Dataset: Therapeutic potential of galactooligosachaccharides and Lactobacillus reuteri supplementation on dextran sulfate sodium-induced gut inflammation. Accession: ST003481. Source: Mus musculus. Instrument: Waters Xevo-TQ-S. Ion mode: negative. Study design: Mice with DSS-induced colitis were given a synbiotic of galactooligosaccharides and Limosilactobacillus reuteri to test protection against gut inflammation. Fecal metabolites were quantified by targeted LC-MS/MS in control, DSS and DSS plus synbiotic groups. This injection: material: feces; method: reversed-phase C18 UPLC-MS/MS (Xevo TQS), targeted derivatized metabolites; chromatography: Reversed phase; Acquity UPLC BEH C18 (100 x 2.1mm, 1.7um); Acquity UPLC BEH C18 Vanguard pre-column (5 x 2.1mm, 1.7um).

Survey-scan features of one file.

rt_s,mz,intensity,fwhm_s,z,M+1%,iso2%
608,526.120,9.4e6,3,-,-,-
611,508.000,3.5e3,3,-,-,-
611,538.100,2.4e5,3,-,-,-
612,482.000,6.8e3,2,-,-,-
612,292.100,1.0e4,1,-,-,-
614,524.000,7.7e4,2,-,-,-
615,512.000,1.1e4,2,-,-,-
617,546.200,5.6e5,3,-,-,-
617,542.210,2.0e6,3,-,-,-
617,508.000,1.1e4,2,-,-,-
617,512.000,9.7e3,2,-,-,-
618,590.000,8.3e4,4,-,-,-
618,647.000,9.0e3,2,-,-,-
618,583.100,4.0e3,2,-,-,-
619,524.000,3.0e4,3,-,-,-
622,538.100,2.1e4,2,-,-,-
623,647.000,1.4e4,3,-,-,-
624,526.120,2.7e5,3,-,-,-
625,295.100,5.3e3,4,-,-,-
625,292.100,5.7e4,3,-,-,-
625,590.000,7.4e3,2,-,-,-
625,512.000,2.3e3,2,-,-,-
625,508.000,2.1e3,2,-,-,-
628,546.200,6.0e3,2,-,-,-
628,526.120,3.5e6,3,-,-,-
629,538.100,2.0e4,1,-,-,-
629,512.000,1.7e4,2,-,-,-
631,295.100,1.6e6,3,-,-,-
631,292.100,1.5e6,2,-,-,-
632,647.000,9.5e3,2,-,-,-
632,538.100,2.5e4,1,-,-,-
633,524.000,4.7e6,2,-,-,-
634,542.210,5.4e5,2,-,-,-
636,508.000,4.4e4,3,-,-,-
636,538.100,9.0e3,1,-,-,-
636,587.000,4.2e5,3,-,-,-
636,583.100,9.2e3,3,-,-,-
637,590.000,6.1e4,3,-,-,-
638,292.100,2.6e4,2,-,-,-
638,526.120,1.2e5,3,-,-,-
